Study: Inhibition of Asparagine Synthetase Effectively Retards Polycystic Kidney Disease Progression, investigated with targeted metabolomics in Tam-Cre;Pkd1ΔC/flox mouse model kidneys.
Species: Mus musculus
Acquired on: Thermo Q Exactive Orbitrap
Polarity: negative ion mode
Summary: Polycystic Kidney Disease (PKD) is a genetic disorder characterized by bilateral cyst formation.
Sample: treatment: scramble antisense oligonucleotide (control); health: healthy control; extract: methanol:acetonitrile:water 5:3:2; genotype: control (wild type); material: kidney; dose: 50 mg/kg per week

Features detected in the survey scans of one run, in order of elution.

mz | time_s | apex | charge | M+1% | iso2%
166.040 | 141 | 1.7e5 | - | - | -
629.003 | 141 | 1.6e5 | - | - | -
103.040 | 141 | 1.0e5 | - | - | -
536.406 | 141 | 9.8e4 | - | - | -
313.165 | 141 | 9.1e4 | - | - | -
199.061 | 141 | 9.1e4 | - | - | -
311.296 | 141 | 8.5e4 | - | - | -
124.007 | 141 | 7.2e4 | - | - | -
669.299 | 141 | 6.9e4 | - | - | -
589.469 | 141 | 6.5e4 | - | - | -
589.337 | 141 | 6.4e4 | - | - | -
525.282 | 142 | 6.2e5 | 1 | 19 | -
553.466 | 142 | 3.8e5 | 1 | 36 | -
454.274 | 142 | 3.6e5 | - | - | -
99.926 | 142 | 3.6e5 | - | - | -
295.228 | 142 | 3.2e5 | - | - | -
867.540 | 142 | 2.9e5 | - | - | -
426.188 | 142 | 2.8e5 | - | - | -
97.328 | 142 | 2.5e5 | - | - | -
344.175 | 142 | 1.8e5 | - | - | -
143.071 | 142 | 1.7e5 | - | - | -
283.228 | 142 | 1.7e5 | - | - | -
529.375 | 142 | 1.5e5 | - | - | -
257.212 | 142 | 1.3e5 | - | - | -
375.281 | 142 | 1.3e5 | - | - | -
624.203 | 142 | 1.1e5 | - | - | -
539.326 | 142 | 9.5e4 | - | - | -
612.386 | 142 | 9.1e4 | - | - | -
160.943 | 142 | 8.7e4 | - | - | -
521.398 | 142 | 8.6e4 | - | - | -
116.919 | 142 | 7.1e4 | - | - | -
902.521 | 142 | 7.0e4 | - | - | -
389.293 | 142 | 5.8e5 | - | - | -
342.173 | 142 | 2.3e5 | - | - | -
160.937 | 142 | 1.9e5 | - | - | -
904.619 | 142 | 1.2e5 | - | - | -
161.046 | 142 | 1.2e5 | - | - | -
378.301 | 142 | 8.2e4 | - | - | -
217.072 | 142 | 7.2e4 | - | - | -
131.035 | 142 | 9.9e4 | - | - | -
471.263 | 142 | 9.9e4 | - | - | -
115.004 | 142 | 8.4e4 | - | - | -
160.038 | 142 | 8.1e4 | - | - | -
761.496 | 142 | 8.1e4 | - | - | -
114.020 | 142 | 7.1e4 | - | - | -
444.245 | 143 | 1.6e5 | - | - | -
255.197 | 143 | 1.0e5 | - | - | -
127.040 | 143 | 1.0e5 | - | - | -
227.093 | 143 | 6.6e4 | - | - | -
271.228 | 143 | 2.9e5 | - | - | -
552.273 | 143 | 2.8e5 | 1 | 34 | -
352.202 | 143 | 2.2e5 | - | - | -
389.255 | 143 | 7.6e4 | - | - | -
136.893 | 143 | 6.3e4 | - | - | -
185.118 | 143 | 6.3e4 | - | - | -
719.487 | 143 | 2.4e5 | 1 | 33 | -
160.937 | 143 | 1.8e5 | - | - | -
868.543 | 143 | 1.5e5 | - | - | -
485.327 | 143 | 1.4e5 | - | - | -
787.533 | 143 | 1.2e5 | - | - | -
724.988 | 143 | 7.8e4 | - | - | -
357.247 | 143 | 6.4e4 | - | - | -
95.280 | 143 | 6.1e5 | - | - | -
847.549 | 143 | 4.3e5 | 1 | 55 | 17
329.288 | 143 | 3.5e5 | 1 | 28 | -
95.392 | 143 | 2.7e5 | - | - | -
136.863 | 143 | 2.2e5 | - | - | -
297.280 | 143 | 2.1e5 | - | - | -
375.278 | 143 | 1.7e5 | - | - | -
311.259 | 143 | 1.4e5 | - | - | -
561.438 | 143 | 1.4e5 | - | - | -
327.254 | 143 | 1.3e5 | - | - | -
249.186 | 143 | 1.0e5 | - | - | -
211.170 | 143 | 9.1e4 | - | - | -
259.082 | 143 | 8.8e4 | - | - | -
125.900 | 143 | 8.2e4 | - | - | -
567.481 | 144 | 6.0e5 | 1 | 45 | -
543.391 | 144 | 1.8e5 | - | - | -
723.479 | 144 | 1.2e5 | 2 | 68 | -
512.290 | 144 | 8.8e4 | - | - | -
766.511 | 144 | 8.2e4 | - | - | -
126.936 | 144 | 8.1e4 | - | - | -
261.985 | 144 | 6.3e4 | - | - | -
793.502 | 144 | 3.8e5 | - | - | -
71.014 | 144 | 1.3e5 | - | - | -
194.049 | 144 | 1.2e5 | - | - | -
84.009 | 144 | 1.1e5 | - | - | -
860.527 | 144 | 4.7e5 | 1 | 16 | -
265.181 | 144 | 2.7e5 | - | - | -
95.392 | 144 | 2.3e5 | - | - | -
287.114 | 144 | 1.2e5 | - | - | -
399.269 | 144 | 1.1e5 | - | - | -
305.192 | 144 | 8.8e4 | - | - | -
119.035 | 144 | 8.7e4 | - | - | -
599.508 | 144 | 7.9e4 | - | - | -
91.282 | 144 | 3.6e5 | - | - | -
98.171 | 144 | 2.6e5 | - | - | -
748.521 | 144 | 1.6e5 | - | - | -
251.165 | 144 | 9.8e4 | - | - | -
783.519 | 144 | 9.5e4 | - | - | -
521.387 | 144 | 9.3e4 | - | - | -
327.180 | 144 | 8.4e4 | - | - | -
926.522 | 144 | 8.3e4 | - | - | -
185.082 | 144 | 8.2e4 | - | - | -
82.834 | 144 | 7.2e4 | - | - | -
203.056 | 144 | 6.9e4 | - | - | -
443.242 | 145 | 5.9e5 | - | - | -
342.178 | 145 | 4.6e5 | - | - | -
812.535 | 145 | 2.9e5 | - | - | -
743.523 | 145 | 1.6e5 | - | - | -
91.394 | 145 | 1.6e5 | - | - | -
744.527 | 145 | 1.4e5 | - | - | -
98.283 | 145 | 1.2e5 | - | - | -
898.490 | 145 | 1.1e5 | - | - | -
467.232 | 145 | 9.0e4 | - | - | -
487.268 | 145 | 8.4e4 | - | - | -
171.066 | 145 | 7.8e4 | - | - | -
315.254 | 145 | 1.6e5 | - | - | -
137.987 | 145 | 8.0e4 | - | - | -
85.725 | 145 | 6.4e5 | - | - | -
873.565 | 145 | 2.2e5 | 1 | 78 | -
249.186 | 145 | 1.9e5 | - | - | -
225.186 | 145 | 1.2e5 | - | - | -
401.141 | 145 | 1.1e5 | - | - | -
161.046 | 145 | 7.8e4 | - | - | -
85.836 | 146 | 5.2e5 | - | - | -
500.234 | 146 | 5.0e5 | - | - | -
236.096 | 146 | 4.9e5 | 1 | 13 | -
786.508 | 146 | 4.2e5 | - | - | -
99.926 | 146 | 3.7e5 | - | - | -
907.534 | 146 | 3.1e5 | - | - | -
871.443 | 146 | 3.0e5 | 1 | 52 | -
136.863 | 146 | 2.3e5 | - | - | -
557.333 | 146 | 1.9e5 | - | - | -
248.582 | 146 | 1.8e5 | - | - | -
160.937 | 146 | 1.8e5 | - | - | -
614.358 | 146 | 1.6e5 | - | - | -
784.491 | 146 | 1.5e5 | - | - | -
565.342 | 146 | 1.4e5 | - | - | -
605.406 | 146 | 1.4e5 | 1 | 43 | 55
321.244 | 146 | 1.4e5 | - | - | -
293.179 | 146 | 1.2e5 | - | - | -
333.220 | 146 | 1.2e5 | - | - | -
526.203 | 146 | 9.9e4 | - | - | -
65.015 | 146 | 9.2e4 | - | - | -
419.320 | 146 | 8.9e4 | - | - | -
677.449 | 146 | 7.8e4 | - | - | -
146.035 | 146 | 7.7e4 | - | - | -
229.072 | 146 | 7.4e4 | - | - | -
704.569 | 146 | 7.0e4 | - | - | -
673.563 | 146 | 3.8e5 | - | - | -
607.443 | 146 | 1.8e5 | - | - | -
243.087 | 146 | 1.2e5 | - | - | -
461.349 | 146 | 9.3e4 | - | - | -
397.254 | 146 | 8.7e4 | - | - | -
669.299 | 146 | 8.4e4 | - | - | -
352.232 | 146 | 8.4e4 | - | - | -
107.923 | 146 | 1.1e5 | - | - | -
361.187 | 147 | 2.2e5 | - | - | -
375.278 | 147 | 1.5e5 | - | - | -
618.485 | 147 | 1.2e5 | - | - | -
393.312 | 147 | 9.5e4 | - | - | -
564.344 | 147 | 9.1e4 | - | - | -
586.532 | 147 | 8.8e4 | - | - | -
443.259 | 147 | 7.3e4 | - | - | -
82.954 | 147 | 6.2e4 | - | - | -
145.051 | 147 | 4.7e5 | - | - | -
787.511 | 147 | 2.3e5 | - | - | -
631.498 | 147 | 1.9e5 | - | - | -
627.539 | 147 | 1.7e5 | - | - | -
301.166 | 147 | 1.5e5 | - | - | -
895.534 | 147 | 1.3e5 | - | - | -
160.038 | 147 | 9.2e4 | - | - | -
521.397 | 147 | 9.0e4 | - | - | -
829.580 | 147 | 7.4e4 | - | - | -
275.202 | 147 | 2.6e5 | - | - | -
469.293 | 147 | 1.3e5 | - | - | -
196.028 | 147 | 9.7e4 | - | - | -
779.590 | 147 | 7.8e4 | - | - | -
569.329 | 147 | 6.7e4 | - | - | -
533.393 | 147 | 6.5e4 | - | - | -
234.976 | 147 | 6.5e4 | - | - | -
447.064 | 147 | 6.7e5 | 1 | 23 | -
152.002 | 147 | 1.4e5 | - | - | -
908.537 | 147 | 1.3e5 | - | - | -
175.061 | 147 | 7.1e4 | - | - | -
381.195 | 147 | 6.3e4 | - | - | -
136.863 | 148 | 2.1e5 | - | - | -
129.019 | 148 | 1.7e5 | - | - | -
284.268 | 148 | 1.4e5 | - | - | -
217.072 | 148 | 1.1e5 | - | - | -
75.009 | 148 | 9.8e4 | - | - | -
487.419 | 148 | 7.3e4 | - | - | -
325.217 | 148 | 4.3e5 | - | - | -
717.472 | 148 | 8.1e4 | - | - | -
83.025 | 148 | 4.5e5 | - | - | -
269.212 | 148 | 3.6e5 | - | - | -
97.328 | 148 | 2.3e5 | - | - | -
594.376 | 148 | 1.6e5 | - | - | -
326.221 | 148 | 1.6e5 | - | - | -
